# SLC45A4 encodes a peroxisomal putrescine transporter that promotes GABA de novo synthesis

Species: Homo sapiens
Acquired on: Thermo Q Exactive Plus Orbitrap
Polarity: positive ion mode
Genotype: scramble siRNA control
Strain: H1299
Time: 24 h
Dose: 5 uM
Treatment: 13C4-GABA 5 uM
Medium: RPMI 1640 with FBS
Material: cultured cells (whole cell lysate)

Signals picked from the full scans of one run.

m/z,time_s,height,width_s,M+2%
247.057,440,2.4e5,7,-
315.122,440,8.6e4,115,-
338.341,440,4.5e4,46,-
198.185,440,4.4e4,99,-
228.195,440,2.2e5,117,-
118.065,440,3.6e4,106,-
234.170,440,3.3e4,37,-
301.212,441,3.4e4,98,-
252.144,442,3.5e4,46,-
294.154,442,1.6e5,339,-
320.988,442,3.6e4,22,-
188.092,442,3.3e4,42,-
200.201,443,9.9e4,117,-
196.619,443,5.2e4,8,-
162.907,444,1.8e5,37,-
111.056,444,3.2e4,43,-
299.010,444,6.2e4,13,-
362.999,444,5.5e4,18,-
168.154,444,3.9e4,6,-
180.012,444,3.1e4,20,-
183.015,444,1.6e5,18,-
174.087,444,1.2e5,8,-
205.010,444,8.7e4,16,-
198.993,444,7.8e4,14,-
120.003,444,5.0e4,13,-
175.119,444,4.8e4,11,-
147.080,444,4.2e4,37,-
194.102,444,3.4e4,15,-
237.015,444,3.1e4,15,-
399.177,445,6.3e4,17,-
228.971,445,3.8e4,15,-
262.924,445,3.5e4,15,-
219.174,445,6.4e4,38,-
413.266,445,4.0e4,17,-
280.996,446,1.9e5,22,-
239.665,446,6.9e4,9,-
283.033,446,5.9e4,13,-
250.177,446,3.3e4,30,-
123.007,446,2.3e5,15,-
224.042,446,6.5e4,20,-
142.948,446,4.3e4,35,-
78.040,446,3.9e4,10,-
287.220,446,3.4e4,47,-
240.020,446,1.3e5,17,-
277.992,449,4.7e4,22,-
184.003,449,3.7e4,24,-
251.031,450,3.9e4,10,-
107.967,450,1.0e5,36,-
91.059,450,8.1e4,9,-
292.008,451,3.6e4,11,-
173.092,452,5.2e4,10,-
265.018,455,8.4e4,23,-
356.982,459,4.9e4,23,-
341.005,459,3.9e4,14,-
263.985,459,3.2e4,13,-
224.979,459,3.7e4,30,-
247.004,459,1.2e5,13,-
279.919,460,4.9e4,15,-
320.896,460,3.3e4,11,-
136.078,460,2.0e5,2,-
265.955,460,3.8e4,12,-
278.955,461,4.0e4,13,-
338.967,461,6.0e4,10,-
420.970,462,3.3e4,8,-
86.060,463,2.4e5,2,-
89.076,464,6.6e4,2,-
258.074,464,1.1e5,23,-
267.026,464,9.3e4,8,-
251.047,464,4.5e4,24,-
274.051,465,2.8e5,23,-
356.054,465,9.4e4,21,-
229.067,465,5.7e4,19,-
259.154,465,4.3e4,95,-
280.068,465,6.9e4,6,-
226.049,465,8.1e4,18,-
273.045,465,5.7e4,17,-
336.310,465,4.4e4,87,-
306.263,465,3.7e4,77,-
340.077,465,3.5e4,6,-
191.040,466,2.5e5,17,-
292.284,466,3.7e4,332,-
207.014,466,3.2e4,10,-
245.044,466,5.5e4,21,-
208.169,466,3.7e4,92,-
295.157,467,3.3e4,2,-
171.076,467,7.2e4,12,-
406.131,467,4.9e4,12,-
235.154,467,4.7e4,92,-
174.103,467,4.3e4,13,-
191.164,467,3.6e4,101,-
178.035,467,3.1e4,46,-
373.141,467,1.6e5,13,-
149.080,467,9.3e4,12,-
274.101,467,7.9e4,18,-
164.078,467,5.4e4,121,-
85.048,467,4.6e4,12,-
98.072,467,3.7e4,411,-
454.159,467,3.5e4,3,-
174.071,468,1.2e5,13,-
535.176,468,1.1e5,9,-
451.085,468,4.6e4,10,-
445.382,468,3.7e4,106,-
506.168,468,3.6e4,4,-
534.169,468,3.4e4,7,-
235.086,468,3.3e4,6,-
329.165,468,1.0e5,12,-
513.194,468,1.0e5,10,-
541.194,468,1.0e5,10,-
217.098,468,5.1e4,18,-
322.140,468,5.0e4,13,-
530.198,468,4.2e4,5,-
174.080,468,3.8e4,12,-
228.159,468,3.7e4,7,-
368.264,468,3.6e4,42,-
252.069,468,2.1e5,20,-
498.237,468,1.8e5,10,-
197.059,468,1.6e5,18,-
151.048,468,1.3e5,11,-
420.278,468,8.9e4,98,-
211.148,468,8.7e4,13,-
156.108,468,5.5e4,13,-
203.091,468,4.1e4,45,-
475.234,468,3.7e4,8,-
125.107,468,3.5e4,2,-
208.154,468,3.2e4,47,-
345.143,469,2.7e5,14,-
107.081,469,2.5e5,10,-
106.093,469,2.4e5,14,-
236.092,469,1.7e5,17,-
362.225,469,1.1e5,104,-
138.082,469,1.1e5,14,-
366.117,469,1.1e5,14,-
157.067,469,8.8e4,12,-
88.048,469,8.4e4,11,-
360.099,469,8.2e4,15,-
187.030,469,5.9e4,9,-
344.157,469,5.3e4,98,-
388.341,469,5.1e4,64,-
538.185,469,4.2e4,10,-
539.189,469,3.4e4,6,-
295.111,469,3.4e4,6,-
484.186,469,3.2e4,5,-
322.152,469,2.0e5,9,-
344.135,469,1.9e5,12,-
328.171,469,1.7e5,9,-
491.212,469,1.3e5,8,-
338.117,469,1.3e5,13,-
478.323,469,1.2e5,15,-
205.129,469,1.0e5,14,-
350.153,469,8.5e4,12,-
105.068,469,6.2e4,9,-
372.135,469,5.4e4,11,-
490.205,469,5.2e4,9,-
128.071,469,4.8e4,12,-
710.251,469,4.7e4,8,-
137.076,469,4.3e4,12,-
527.694,469,4.3e4,9,-
504.241,469,4.1e4,8,-
717.275,469,4.0e4,7,-
526.222,469,3.5e4,5,-
214.039,469,1.3e5,16,-
238.201,469,1.2e5,148,-
519.214,469,9.2e4,9,-
157.054,469,8.7e4,11,-
482.259,469,6.9e4,8,-
193.049,469,4.7e4,9,-
464.284,469,4.2e4,7,-
333.152,469,3.9e4,102,-
694.274,469,3.2e4,7,-
351.159,470,2.8e5,11,-
194.056,470,2.3e5,12,-
178.122,470,4.9e4,118,-
548.217,470,4.6e4,9,-
512.187,470,4.2e4,8,-
328.159,470,3.9e4,13,-
527.190,470,3.8e4,6,-
342.238,470,3.4e4,26,-
152.032,470,1.0e5,9,-
155.100,470,1.0e5,9,-
148.073,470,1.0e5,13,-
288.289,470,1.0e5,344,-
174.047,470,8.9e4,11,-
80.050,470,5.7e4,19,-
344.122,470,4.9e4,11,-
73.048,470,4.7e4,10,-
538.687,470,4.6e4,8,-
186.035,470,4.1e4,12,-
499.240,470,3.3e4,6,-
184.133,470,3.2e4,473,-
89.076,470,2.9e5,14,-
134.066,470,2.8e5,12,-
177.104,470,2.4e5,13,-
131.053,470,2.3e5,14,-
193.061,470,1.7e5,13,-
152.098,470,1.5e5,13,-
520.220,470,1.4e5,10,-
159.076,470,4.7e4,11,-
531.204,470,3.9e4,6,-
203.091,470,3.7e4,58,-
155.154,470,3.6e4,124,-
